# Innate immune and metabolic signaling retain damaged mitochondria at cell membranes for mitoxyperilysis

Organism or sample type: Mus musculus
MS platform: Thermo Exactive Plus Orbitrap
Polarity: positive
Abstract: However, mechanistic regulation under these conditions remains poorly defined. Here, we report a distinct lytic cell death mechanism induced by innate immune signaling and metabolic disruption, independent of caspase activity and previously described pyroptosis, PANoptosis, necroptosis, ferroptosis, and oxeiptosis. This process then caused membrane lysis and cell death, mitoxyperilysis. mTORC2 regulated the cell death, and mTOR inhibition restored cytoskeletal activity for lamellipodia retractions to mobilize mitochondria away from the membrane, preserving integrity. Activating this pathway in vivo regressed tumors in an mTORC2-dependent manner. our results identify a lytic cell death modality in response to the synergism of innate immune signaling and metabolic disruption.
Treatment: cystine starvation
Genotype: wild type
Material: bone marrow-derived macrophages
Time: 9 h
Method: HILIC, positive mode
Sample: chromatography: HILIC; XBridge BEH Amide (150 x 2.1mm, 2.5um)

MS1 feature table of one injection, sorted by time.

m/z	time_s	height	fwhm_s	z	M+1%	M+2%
258.1076	722	3.1e5	23	-	-	-
199.1803	722	3.1e5	19	-	-	-
146.0809	722	2.8e5	21	-	-	-
181.0095	722	2.4e5	19	-	-	-
147.1127	722	2.1e5	85	-	-	-
250.1040	725	1.7e6	9	-	-	-
267.9873	725	1.4e6	16	-	-	-
403.2316	725	1.4e6	369	-	-	-
268.2171	725	1.3e6	21	-	-	-
343.0046	725	1.1e6	143	-	-	-
341.0075	725	6.5e5	129	-	-	-
497.0590	725	4.8e5	26	-	-	-
501.0531	725	4.1e5	30	-	-	-
282.0826	725	3.8e5	21	-	-	-
183.9958	725	3.7e5	128	-	-	-
148.1120	725	3.4e5	26	-	-	-
716.0227	725	3.0e5	71	-	-	-
198.1851	725	2.5e5	73	-	-	-
252.2063	725	2.3e5	30	-	-	-
154.0862	725	2.2e5	204	-	-	-
230.0461	725	2.2e5	52	-	-	-
137.0585	727	1.4e6	12	-	-	-
367.1713	727	7.7e5	14	-	-	-
301.1515	727	5.8e5	16	-	-	-
274.0914	727	5.7e5	16	-	-	-
144.0654	727	5.2e5	16	-	-	-
329.1585	727	4.8e5	324	-	-	-
252.0718	727	4.6e5	21	-	-	-
229.1582	727	4.5e5	286	-	-	-
129.1021	727	4.1e5	52	-	-	-
254.2221	727	3.1e5	40	-	-	-
102.0994	727	2.5e5	133	-	-	-
231.1738	727	2.1e5	304	-	-	-
269.1850	729	1.3e6	12	-	-	-
268.0570	729	8.4e5	16	-	-	-
700.5692	729	7.8e5	12	1	47	-
161.0919	729	6.1e5	21	-	-	-
226.1909	729	5.6e5	14	-	-	-
164.0564	729	5.0e5	40	-	-	-
520.5081	729	4.3e5	12	-	-	-
292.1021	729	3.9e5	12	-	-	-
588.3539	729	3.6e5	7	-	-	-
160.0426	729	3.2e5	154	-	-	-
283.1144	729	2.8e5	16	-	-	-
268.1910	729	2.8e5	14	-	-	-
156.1382	729	2.7e5	28	-	-	-
186.1487	729	2.5e5	14	-	-	-
116.0705	729	2.4e5	71	-	-	-
259.2050	729	2.3e5	137	-	-	-
103.1310	729	2.3e5	133	-	-	-
288.0047	729	2.2e5	57	-	-	-
268.2246	729	2.2e5	12	-	-	-
142.1589	732	3.3e6	9	1	10	-
140.1432	732	2.0e6	12	-	-	-
72.0807	732	1.7e6	9	-	-	-
254.0878	732	1.2e6	21	-	-	-
381.1869	732	1.2e6	12	-	-	-
267.0915	732	8.5e5	21	-	-	-
178.0718	732	6.4e5	21	-	-	-
112.0504	732	6.0e5	26	-	-	-
243.1737	732	5.8e5	250	-	-	-
136.0215	732	3.8e5	175	-	-	-
247.0933	732	3.2e5	26	-	-	-
73.0760	732	3.2e5	24	-	-	-
267.9799	732	3.0e5	16	-	-	-
268.1625	732	3.0e5	19	-	-	-
268.0458	732	2.9e5	12	-	-	-
85.0281	732	2.8e5	19	-	-	-
60.0639	732	2.7e5	40	-	-	-
348.1753	732	2.2e5	16	-	-	-
207.0876	732	2.2e5	57	-	-	-
124.0869	734	2.5e6	9	-	-	-
268.2195	734	2.0e6	16	1	11	-
343.2105	734	1.3e6	388	-	-	-
213.1594	734	1.0e6	9	-	-	-
170.0962	734	1.0e6	350	1	17	-
271.2622	734	8.1e5	12	-	-	-
101.0596	734	7.3e5	7	-	-	-
362.7579	734	7.1e5	12	2	35	-
263.1051	734	5.5e5	16	-	-	-
499.0561	734	5.0e5	30	-	-	-
366.1509	734	4.2e5	16	-	-	-
245.1894	734	3.9e5	214	-	-	-
73.0276	734	3.6e5	23	-	-	-
201.1596	734	3.1e5	9	-	-	-
255.1738	734	2.8e5	149	-	-	-
154.9901	734	2.7e5	43	-	-	-
253.0923	734	2.5e5	19	-	-	-
71.0120	734	2.5e5	23	-	-	-
91.6217	734	2.1e5	16	-	-	-
101.0960	736	2.8e6	386	-	-	-
155.9741	736	2.4e6	12	-	-	-
137.0586	736	1.4e6	12	-	-	-
73.0282	736	1.3e6	23	-	-	-
202.1800	736	1.3e6	7	-	-	-
61.0285	736	1.2e6	21	-	-	-
119.0351	736	1.1e6	9	-	-	-
131.9297	736	9.3e5	41	-	-	-
71.0126	736	9.0e5	21	-	-	-
247.1436	736	8.2e5	19	-	-	-
